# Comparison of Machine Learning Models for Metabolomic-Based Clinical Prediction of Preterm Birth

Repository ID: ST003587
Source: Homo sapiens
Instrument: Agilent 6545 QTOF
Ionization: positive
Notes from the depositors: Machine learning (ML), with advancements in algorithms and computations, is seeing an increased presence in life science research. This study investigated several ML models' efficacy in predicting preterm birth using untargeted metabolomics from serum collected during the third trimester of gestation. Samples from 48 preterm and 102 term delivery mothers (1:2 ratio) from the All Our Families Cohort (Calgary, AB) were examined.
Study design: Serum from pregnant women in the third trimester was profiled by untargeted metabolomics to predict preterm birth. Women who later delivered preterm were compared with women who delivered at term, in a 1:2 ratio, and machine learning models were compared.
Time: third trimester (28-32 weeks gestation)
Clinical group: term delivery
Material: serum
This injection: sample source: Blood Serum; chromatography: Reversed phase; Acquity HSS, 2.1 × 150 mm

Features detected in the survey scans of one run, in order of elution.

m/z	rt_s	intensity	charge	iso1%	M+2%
333.166	622	5.0e2	-	-	-
291.160	622	4.9e2	-	-	-
225.091	622	3.5e2	-	-	-
328.178	622	8.2e2	-	-	-
416.164	622	7.1e2	-	-	-
224.093	622	6.7e2	-	-	-
221.117	622	4.9e2	-	-	-
319.187	622	4.3e2	-	-	-
202.081	622	2.8e2	-	-	-
393.157	623	1.1e3	-	-	-
639.385	623	5.3e2	-	-	-
253.143	623	3.6e2	-	-	-
410.147	623	3.5e2	-	-	-
347.182	623	6.6e2	-	-	-
354.263	623	5.9e2	-	-	-
438.296	623	4.5e2	-	-	-
333.145	623	4.5e2	-	-	-
186.981	623	3.3e2	-	-	-
203.580	623	3.2e2	-	-	-
249.184	623	9.5e2	-	-	-
575.315	624	6.1e2	-	-	-
795.541	624	4.0e2	-	-	-
437.192	624	3.6e2	-	-	-
548.378	624	1.6e3	1	31	-
285.153	624	1.5e3	2	29	-
516.853	624	7.5e2	2	55	-
513.340	624	7.2e2	-	-	-
569.298	624	5.0e2	-	-	-
576.409	624	2.8e2	-	-	-
365.135	625	8.0e2	-	-	-
519.833	625	6.5e2	2	55	-
312.361	625	4.9e2	-	-	-
263.198	626	1.5e3	-	-	-
402.258	626	1.1e3	-	-	-
781.526	626	7.3e2	1	45	-
341.208	626	4.7e2	-	-	-
489.338	626	2.9e2	-	-	-
519.331	626	1.5e3	-	-	-
445.313	626	6.9e2	-	-	-
401.286	627	1.6e3	-	-	-
636.404	627	4.3e2	-	-	-
289.641	627	4.7e2	-	-	-
92.006	627	4.4e2	-	-	-
104.106	628	5.1e2	-	-	-
402.760	628	4.4e2	-	-	-
92.503	629	4.1e2	-	-	-
249.124	629	1.1e3	-	-	-
503.258	629	4.6e2	-	-	-
298.346	629	4.5e2	-	-	-
294.206	629	7.9e2	-	-	-
397.198	629	3.3e2	-	-	-
504.351	630	8.4e2	-	-	-
315.134	630	4.4e2	-	-	-
497.242	630	4.4e2	-	-	-
221.117	630	6.4e2	-	-	-
614.893	630	3.9e2	-	-	-
249.626	630	2.8e2	-	-	-
112.966	631	2.6e2	-	-	-
611.911	631	2.7e2	-	-	-
614.391	631	4.5e2	-	-	-
497.820	632	7.8e2	-	-	-
547.380	632	7.0e2	-	-	-
494.840	632	7.3e2	-	-	-
335.182	632	4.7e2	-	-	-
738.504	633	3.7e2	-	-	-
283.187	633	3.3e2	-	-	-
497.318	633	1.4e3	-	-	-
495.342	633	4.0e2	-	-	-
380.245	633	3.6e2	-	-	-
737.500	635	9.4e2	-	-	-
186.981	635	4.0e2	-	-	-
142.976	635	3.8e2	-	-	-
140.961	635	3.5e2	-	-	-
107.966	635	3.4e2	-	-	-
397.197	635	4.6e2	-	-	-
475.806	636	7.9e2	-	-	-
592.378	636	6.0e2	2	70	-
130.966	637	3.4e2	-	-	-
317.208	637	5.3e2	-	-	-
475.305	638	1.5e3	-	-	-
472.827	638	7.1e2	-	-	-
399.198	638	5.1e2	-	-	-
589.900	638	4.0e2	-	-	-
361.234	638	3.0e2	-	-	-
263.198	638	2.9e2	-	-	-
199.093	639	1.0e3	-	-	-
236.164	639	7.1e2	-	-	-
299.162	639	5.5e2	-	-	-
262.144	639	1.3e3	-	-	-
399.249	639	5.3e2	-	-	-
421.231	639	8.8e2	-	-	-
161.096	639	4.5e2	-	-	-
107.966	639	3.7e2	-	-	-
473.329	640	4.0e2	-	-	-
119.959	640	3.7e2	-	-	-
464.313	640	4.0e2	-	-	-
100.075	640	3.2e2	-	-	-
186.980	641	3.7e2	-	-	-
154.966	641	2.7e2	-	-	-
224.164	642	3.1e2	-	-	-
283.224	642	7.4e2	-	-	-
570.365	643	7.5e2	2	63	-
69.994	643	5.4e2	-	-	-
694.478	643	3.5e2	-	-	-
311.145	643	3.0e2	-	-	-
567.888	643	4.6e2	2	62	-
693.474	644	8.7e2	-	-	-
371.276	644	6.4e2	-	-	-
130.160	645	2.6e2	-	-	-
331.187	645	6.8e2	-	-	-
453.794	645	6.7e2	-	-	-
397.197	645	5.3e2	-	-	-
327.250	646	6.1e2	-	-	-
453.292	646	1.2e3	-	-	-
450.814	646	6.7e2	2	46	-
421.254	647	3.8e2	-	-	-
130.159	647	3.2e2	-	-	-
92.006	647	3.4e2	-	-	-
335.124	648	1.2e3	-	-	-
367.187	648	1.2e3	-	-	-
567.349	649	6.5e2	-	-	-
548.352	649	8.0e2	2	69	-
101.071	649	3.7e2	-	-	-
414.326	649	2.9e2	-	-	-
145.985	650	2.7e2	-	-	-
545.874	651	4.8e2	2	61	-
186.981	651	3.0e2	-	-	-
438.287	651	5.5e2	2	57	-
224.164	651	3.2e2	-	-	-
839.567	652	3.1e2	-	-	-
431.279	652	9.6e2	2	45	-
154.966	653	3.0e2	-	-	-
402.263	653	3.4e2	-	-	-
140.961	653	3.2e2	-	-	-
649.447	654	5.4e2	-	-	-
495.291	654	9.5e2	-	-	-
339.157	654	4.6e2	-	-	-
314.305	654	4.0e2	-	-	-
365.136	654	2.8e2	-	-	-
250.178	655	3.8e2	-	-	-
349.177	655	3.6e2	-	-	-
327.250	655	3.4e2	-	-	-
311.145	655	2.9e2	-	-	-
140.068	655	3.4e2	-	-	-
428.801	656	4.2e2	-	-	-
279.158	656	1.2e3	-	-	-
579.291	656	6.0e2	-	-	-
523.861	656	5.2e2	-	-	-
317.114	656	2.8e2	-	-	-
324.216	657	1.0e3	-	-	-
280.160	657	3.9e2	-	-	-
149.024	657	1.5e3	-	-	-
526.339	657	8.6e2	2	73	-
437.192	658	3.6e2	-	-	-
80.940	658	2.9e2	-	-	-
411.093	658	4.4e2	-	-	-
119.959	658	3.7e2	-	-	-
269.208	659	2.6e2	-	-	-
254.247	659	3.5e2	-	-	-
402.263	660	3.8e2	-	-	-
123.964	661	3.1e2	-	-	-
354.263	661	1.4e3	1	19	-
253.143	661	9.1e2	-	-	-
186.980	661	4.2e2	-	-	-
621.398	661	3.5e2	-	-	-
347.161	661	3.9e2	-	-	-
309.205	661	3.5e2	-	-	-
101.071	662	3.6e2	-	-	-
92.006	663	2.8e2	-	-	-
145.955	663	2.6e2	-	-	-
795.542	663	3.5e2	-	-	-
501.848	664	4.4e2	-	-	-
250.177	664	2.7e2	-	-	-
327.228	665	1.5e3	1	19	-
409.265	665	4.9e2	2	77	-
605.421	665	2.7e2	-	-	-
504.326	665	8.1e2	-	-	-
340.393	666	5.5e2	-	-	-
130.159	666	3.1e2	-	-	-
327.249	667	5.8e2	-	-	-
504.828	667	4.7e2	-	-	-
107.966	667	4.0e2	-	-	-
297.240	667	2.8e2	-	-	-
80.940	668	4.4e2	-	-	-
599.385	668	4.2e2	-	-	-
145.985	668	2.8e2	-	-	-
224.164	669	3.2e2	-	-	-
319.223	670	3.4e2	-	-	-
201.976	670	3.2e2	-	-	-
311.145	670	3.3e2	-	-	-
581.364	670	3.1e2	-	-	-
140.068	671	3.4e2	-	-	-
751.515	671	2.9e2	-	-	-
482.814	672	4.6e2	-	-	-
123.964	672	2.9e2	-	-	-
482.313	673	7.3e2	-	-	-
581.365	673	3.6e2	-	-	-
297.240	673	3.3e2	-	-	-
92.503	674	3.9e2	-	-	-
479.835	674	3.7e2	-	-	-
366.206	674	4.7e2	-	-	-
577.373	675	4.4e2	-	-	-
349.177	677	1.5e3	1	20	-
391.186	677	1.4e3	1	25	-
551.354	677	3.7e2	-	-	-
307.187	677	3.3e2	-	-	-
92.005	677	2.9e2	-	-	-
385.169	678	4.2e2	-	-	-
89.008	678	3.5e2	-	-	-
507.328	679	4.5e2	-	-	-
439.188	679	6.2e2	-	-	-
375.249	679	5.1e2	-	-	-
419.275	680	4.9e2	-	-	-
555.360	680	4.9e2	-	-	-
509.307	680	3.6e2	-	-	-
463.302	680	5.2e2	-	-	-
247.166	680	2.8e2	-	-	-
467.307	681	5.3e2	-	-	-
460.300	681	6.2e2	2	44	-
392.190	681	3.3e2	-	-	-
92.006	684	2.8e2	-	-	-
130.159	684	3.7e2	-	-	-
89.008	685	3.5e2	-	-	-
123.964	685	4.0e2	-	-	-
101.071	685	3.8e2	-	-	-
384.253	685	2.9e2	-	-	-
313.213	687	5.6e2	-	-	-
140.068	687	4.6e2	-	-	-
327.228	687	1.1e3	-	-	-
723.427	688	6.4e2	-	-	-
186.981	688	4.2e2	-	-	-
350.303	688	2.9e2	-	-	-
414.326	688	2.8e2	-	-	-
201.976	688	3.2e2	-	-	-
101.071	689	3.0e2	-	-	-
100.076	689	3.4e2	-	-	-
226.951	689	3.2e2	-	-	-
321.239	689	3.0e2	-	-	-
303.231	690	3.9e2	-	-	-
533.346	690	3.8e2	-	-	-
145.955	690	3.1e2	-	-	-
92.006	690	3.2e2	-	-	-
325.213	691	5.3e2	-	-	-
247.167	691	2.7e2	-	-	-
438.287	691	3.7e2	-	-	-
233.190	692	6.9e2	-	-	-
80.940	697	3.5e2	-	-	-
511.333	698	3.4e2	-	-	-
369.427	698	1.1e3	-	-	-
116.971	699	4.6e2	-	-	-
425.214	699	7.4e2	-	-	-
70.012	701	3.7e2	-	-	-
180.138	701	2.7e2	-	-	-
376.318	702	4.0e2	-	-	-
311.219	702	3.8e2	-	-	-
429.318	705	3.4e2	-	-	-
311.145	705	2.8e2	-	-	-
341.265	706	1.1e3	-	-	-
385.291	706	4.5e2	-	-	-
199.170	706	5.0e2	-	-	-
123.964	707	4.6e2	-	-	-
111.117	707	4.0e2	-	-	-
332.279	707	3.5e2	-	-	-
140.068	707	3.3e2	-	-	-
489.322	708	3.0e2	-	-	-
102.970	709	3.1e2	-	-	-
496.328	709	4.4e2	-	-	-
305.245	710	2.8e2	-	-	-
101.071	713	4.6e2	-	-	-
180.138	714	3.6e2	-	-	-
335.150	715	3.6e2	-	-	-
566.622	716	4.8e2	-	-	-
466.533	717	8.5e2	1	36	-
355.281	719	1.0e3	-	-	-
105.953	719	9.8e2	-	-	-
145.985	720	4.7e2	-	-	-
378.356	720	3.2e2	-	-	-
541.537	721	7.9e2	-	-	-
266.172	721	2.8e2	-	-	-
564.606	722	7.8e2	1	40	-
489.353	722	5.2e2	-	-	-
216.923	722	3.5e2	-	-	-
78.999	722	2.7e2	-	-	-
460.362	722	1.3e3	-	-	-
459.268	722	1.0e3	1	49	-
327.228	722	9.0e2	-	-	-
326.162	722	4.7e2	-	-	-
140.068	723	6.0e2	-	-	-
90.976	723	5.0e2	-	-	-
61.007	723	3.5e2	-	-	-
305.246	723	3.8e2	-	-	-
100.112	724	1.0e3	-	-	-
485.111	724	4.2e2	-	-	-
282.278	725	2.8e2	-	-	-
101.071	728	4.0e2	-	-	-
311.145	728	3.3e2	-	-	-
124.087	729	1.1e3	-	-	-
282.278	730	2.6e2	-	-	-
256.262	731	2.8e2	-	-	-
80.940	732	4.6e2	-	-	-
385.166	732	1.0e3	-	-	-
247.166	732	4.5e2	-	-	-
203.931	732	2.9e2	-	-	-
373.210	732	6.5e2	-	-	-
329.246	732	6.2e2	-	-	-
387.162	733	4.3e2	-	-	-
441.202	733	4.2e2	-	-	-
356.351	733	2.9e2	-	-	-
333.276	734	3.9e2	-	-	-
314.268	734	4.9e2	-	-	-
450.321	734	3.8e2	-	-	-
352.177	735	7.0e2	-	-	-
311.147	735	4.7e2	-	-	-
427.243	735	3.3e2	-	-	-
111.020	736	6.2e2	-	-	-
134.118	738	1.0e3	-	-	-
121.966	738	7.9e2	-	-	-
130.159	738	4.7e2	-	-	-
520.580	739	4.6e2	-	-	-
123.092	740	1.5e3	-	-	-
525.349	740	3.4e2	-	-	-
203.931	740	3.0e2	-	-	-
180.138	740	4.4e2	-	-	-
417.197	741	4.0e2	-	-	-
305.246	741	1.3e3	-	-	-
365.159	741	4.2e2	-	-	-
355.281	741	3.9e2	-	-	-
349.210	742	7.3e2	-	-	-
429.153	742	6.4e2	-	-	-
100.956	742	3.6e2	-	-	-
274.273	742	6.2e2	-	-	-
157.084	742	3.6e2	-	-	-
460.268	743	5.3e2	-	-	-
140.068	743	4.3e2	-	-	-
145.955	743	8.6e2	-	-	-
508.581	743	4.9e2	-	-	-
139.987	744	6.3e2	-	-	-
90.976	744	3.1e2	-	-	-
381.202	744	3.5e2	-	-	-
99.969	744	4.3e2	-	-	-
576.330	744	3.8e2	-	-	-
161.969	744	3.1e2	-	-	-
282.278	745	7.5e2	-	-	-
140.995	745	7.1e2	-	-	-
243.884	745	4.8e2	-	-	-
101.071	745	3.5e2	-	-	-
75.945	745	4.3e2	-	-	-
98.961	745	1.0e3	-	-	-
117.979	746	3.2e2	-	-	-
186.981	746	1.2e3	-	-	-
118.967	746	4.1e2	-	-	-
654.330	748	2.8e2	-	-	-
568.565	748	6.2e2	1	46	-
341.159	748	5.0e2	-	-	-
727.274	748	6.7e2	-	-	-
376.318	748	5.4e2	-	-	-
407.149	748	3.3e2	-	-	-
140.068	749	8.2e2	-	-	-
437.192	749	5.1e2	-	-	-
489.354	749	4.6e2	-	-	-
559.394	749	3.9e2	-	-	-
557.378	749	3.7e2	-	-	-
405.153	749	7.9e2	-	-	-
90.976	749	5.7e2	-	-	-
463.338	749	4.2e2	-	-	-
311.145	749	3.3e2	-	-	-
535.395	749	8.8e2	-	-	-
254.247	749	3.7e2	-	-	-
294.938	750	3.1e2	-	-	-
531.362	750	2.9e2	-	-	-
509.379	750	7.2e2	-	-	-
381.202	752	4.6e2	-	-	-
460.269	753	5.1e2	-	-	-
100.956	753	3.4e2	-	-	-
99.969	754	3.6e2	-	-	-
638.607	754	3.5e2	-	-	-
139.987	754	5.0e2	-	-	-
114.956	754	2.9e2	-	-	-
566.621	754	2.8e2	-	-	-
116.972	755	1.1e3	-	-	-
118.967	755	3.5e2	-	-	-
75.945	755	3.4e2	-	-	-
203.931	755	3.4e2	-	-	-
243.884	756	4.2e2	-	-	-
240.232	756	2.8e2	-	-	-
376.317	756	5.5e2	-	-	-
548.611	757	3.5e2	-	-	-
90.976	757	2.9e2	-	-	-
101.071	757	2.7e2	-	-	-
535.396	758	3.5e2	-	-	-
350.212	758	6.7e2	-	-	-
405.307	759	4.0e2	-	-	-
284.910	759	3.6e2	-	-	-
75.945	760	3.9e2	-	-	-
254.247	760	2.7e2	-	-	-
536.611	761	4.8e2	-	-	-
123.964	762	3.4e2	-	-	-
111.020	762	3.6e2	-	-	-
708.510	763	3.1e2	-	-	-
363.181	764	1.0e3	-	-	-
